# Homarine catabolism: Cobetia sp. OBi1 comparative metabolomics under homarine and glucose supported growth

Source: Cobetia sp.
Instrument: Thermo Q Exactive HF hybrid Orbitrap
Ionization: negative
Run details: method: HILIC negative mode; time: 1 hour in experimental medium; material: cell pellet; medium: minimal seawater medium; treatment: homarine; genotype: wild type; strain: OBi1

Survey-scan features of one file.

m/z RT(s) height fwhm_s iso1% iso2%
142.040 769 3.6e4 7 - -
191.093 769 3.4e4 30 - -
120.019 769 3.1e4 22 - -
201.078 769 3.0e4 6 - -
90.970 770 1.1e5 112 - -
180.957 770 7.4e4 77 - -
94.962 770 3.2e4 61 - -
61.008 771 4.0e4 8 - -
122.966 772 8.2e4 82 - -
76.987 772 5.8e4 16 - -
212.016 772 4.9e4 8 - -
389.168 772 4.7e4 10 - -
94.992 772 4.5e4 21 - -
135.067 772 3.1e4 8 - -
143.034 773 3.9e4 18 - -
678.095 775 5.9e4 13 - -
212.130 775 5.6e4 8 - -
267.072 776 1.7e5 6 - -
61.002 776 1.4e5 5 - -
134.894 776 8.8e4 3 - -
246.109 776 5.4e4 12 - -
338.544 776 3.8e4 8 - -
289.033 778 2.3e5 19 - -
116.034 779 4.0e4 59 - -
178.933 779 3.0e4 16 - -
212.019 780 5.8e4 19 - -
139.974 780 4.1e4 15 - -
166.957 782 9.6e4 84 - -
122.035 783 1.5e5 6 - -
228.931 783 7.2e4 56 - -
164.046 783 4.2e4 29 - -
166.061 783 3.3e4 12 - -
143.070 783 3.2e4 44 - -
162.959 784 1.4e5 75 - -
160.948 785 4.4e4 86 - -
80.011 787 1.2e5 137 - -
78.918 788 1.9e5 11 - -
565.047 788 8.8e4 14 - -
117.927 788 7.8e4 42 - -
99.925 788 5.1e4 17 - -
215.837 788 4.1e4 7 - -
348.870 788 4.0e4 58 - -
134.894 789 3.0e5 3 - -
80.916 789 2.8e5 5 - -
195.810 789 2.1e5 5 - -
208.934 789 1.7e5 12 - -
125.899 789 1.3e5 34 - -
146.045 789 1.3e5 12 - -
136.891 789 9.7e4 5 - -
132.867 789 7.2e4 12 - -
188.905 789 7.1e4 7 - -
160.061 789 5.8e4 16 - -
140.918 789 5.2e4 8 - -
224.803 789 4.5e4 7 - -
159.077 789 4.4e4 6 - -
286.912 789 4.3e4 16 - -
215.032 789 3.8e4 9 - -
142.916 789 3.3e4 7 - -
227.067 789 3.1e4 4 - -
164.082 790 3.2e4 14 - -
100.984 792 3.0e5 21 - -
210.931 792 6.8e4 12 - -
178.902 792 4.7e4 30 - -
68.024 792 4.0e4 25 - -
146.096 792 3.7e4 51 - -
95.007 792 3.3e4 8 - -
252.884 792 3.0e4 9 - -
183.067 793 3.4e4 14 - -
90.009 794 1.1e5 5 - -
76.003 794 5.9e4 7 - -
89.013 794 4.2e4 28 - -
313.373 794 3.8e4 18 - -
141.066 794 3.5e4 8 - -
216.089 794 3.5e4 15 - -
61.008 794 3.1e4 30 - -
136.051 795 2.7e5 5 - -
131.035 795 2.5e5 5 - -
122.035 795 1.7e5 10 - -
95.024 795 1.7e5 36 - -
66.008 795 1.7e5 4 - -
81.045 795 1.6e5 44 - -
121.028 795 1.3e5 31 - -
175.062 795 1.2e5 5 - -
108.019 795 1.1e5 7 - -
137.035 795 1.1e5 22 - -
76.987 795 1.0e5 6 - -
138.066 795 1.0e5 7 - -
149.046 795 9.0e4 6 - -
121.040 795 8.5e4 10 - -
69.008 795 8.3e4 5 - -
172.062 795 8.2e4 5 - -
134.071 795 7.3e4 5 - -
160.051 795 6.8e4 8 - -
135.055 795 5.5e4 5 - -
139.050 795 5.5e4 5 - -
184.062 795 5.4e4 32 - -
138.030 795 5.0e4 6 - -
161.082 795 5.0e4 15 - -
120.019 795 4.5e4 24 - -
84.989 795 4.3e4 40 - -
159.030 795 4.1e4 9 - -
150.030 795 4.0e4 40 - -
246.929 795 3.8e4 62 - -
174.077 795 3.6e4 12 - -
114.055 795 3.0e4 27 - -
212.132 797 6.9e4 32 - -
88.039 797 4.1e4 57 - -
75.993 797 3.8e4 66 - -
61.009 797 3.7e4 18 - -
470.563 797 3.1e4 10 - -
293.176 798 5.5e4 10 - -
204.913 798 4.2e4 74 - -
90.922 798 4.1e4 26 - -
300.979 798 3.7e4 9 - -
120.993 798 3.4e4 16 - -
120.030 798 3.0e4 21 - -
94.996 798 3.0e4 13 - -
214.081 800 2.4e5 24 - -
107.933 801 7.2e4 29 - -
212.015 801 5.2e4 18 - -
105.935 802 1.4e5 34 - -
111.008 802 3.2e4 36 - -
252.924 802 3.0e4 26 - -
61.017 804 1.2e5 5 - -
200.986 804 8.1e4 13 - -
170.987 805 3.4e4 4 - -
298.913 805 3.2e4 66 - -
173.986 806 5.8e4 10 - -
134.046 806 3.1e4 19 - -
153.980 806 3.0e4 11 - -
275.088 807 4.5e4 11 - -
107.037 807 3.3e4 9 - -
157.051 808 1.9e5 8 - -
144.056 808 8.7e4 10 - -
116.024 808 8.6e4 5 - -
185.082 808 6.2e4 7 - -
140.045 808 5.8e4 7 - -
94.992 808 5.4e4 19 - -
89.013 808 5.0e4 13 - -
225.089 808 4.6e4 5 - -
201.078 808 4.5e4 7 - -
135.067 808 4.4e4 12 - -
227.063 808 3.7e4 32 - -
228.088 808 3.6e4 8 - -
193.973 808 3.5e4 12 - -
146.054 808 3.2e4 22 - -
174.078 808 3.1e4 6 - -
149.008 809 1.2e5 25 - -
102.018 809 3.4e4 31 - -
300.903 809 3.2e4 13 - -
61.027 811 5.5e4 19 - -
198.954 811 4.3e4 38 - -
276.932 811 3.9e4 17 - -
76.990 812 3.8e4 81 - -
126.904 813 2.9e5 4 - -
118.950 814 5.5e4 13 - -
158.943 815 5.4e4 27 - -
78.958 816 1.6e5 38 - -
76.003 816 6.9e4 13 - -
212.130 816 5.8e4 13 - -
61.004 816 4.5e4 8 - -
212.016 817 5.8e4 8 - -
258.921 817 5.0e4 16 - -
136.948 817 3.7e4 44 - -
74.993 818 1.8e5 109 - -
174.946 818 8.5e4 34 - -
195.905 818 4.5e4 66 - -
164.082 818 4.0e4 17 - -
118.941 819 2.4e5 4 - -
272.883 821 6.8e4 10 - -
216.918 821 4.8e4 5 - -
158.934 822 9.8e4 6 - -
224.906 822 3.6e4 4 - -
236.912 822 3.0e4 4 - -
138.970 823 1.1e5 5 - -
409.001 824 2.1e5 4 - -
336.858 824 8.0e4 4 - -
138.984 824 4.8e4 5 - -
173.046 824 4.5e4 27 - -
80.916 825 1.7e5 7 - -
227.062 825 5.2e4 6 - -
125.899 826 1.5e5 11 - -
134.035 828 3.0e5 7 - -
122.035 828 2.9e5 7 - -
107.043 828 2.0e5 8 - -
147.067 828 1.9e5 5 - -
61.017 829 2.5e5 23 - -
87.044 829 2.5e5 208 - -
142.972 830 2.3e5 6 - -
122.024 830 2.1e5 46 - -
216.897 830 1.5e5 7 - -
105.018 831 2.9e5 32 - -
87.007 831 2.7e5 232 - -
412.844 832 3.0e5 7 - -
61.036 832 1.5e5 18 - -
178.912 833 3.0e5 13 - -
197.922 835 1.4e5 8 - -
81.952 836 3.1e5 11 - -
97.048 836 2.0e5 7 - -
105.935 837 2.4e5 14 - -
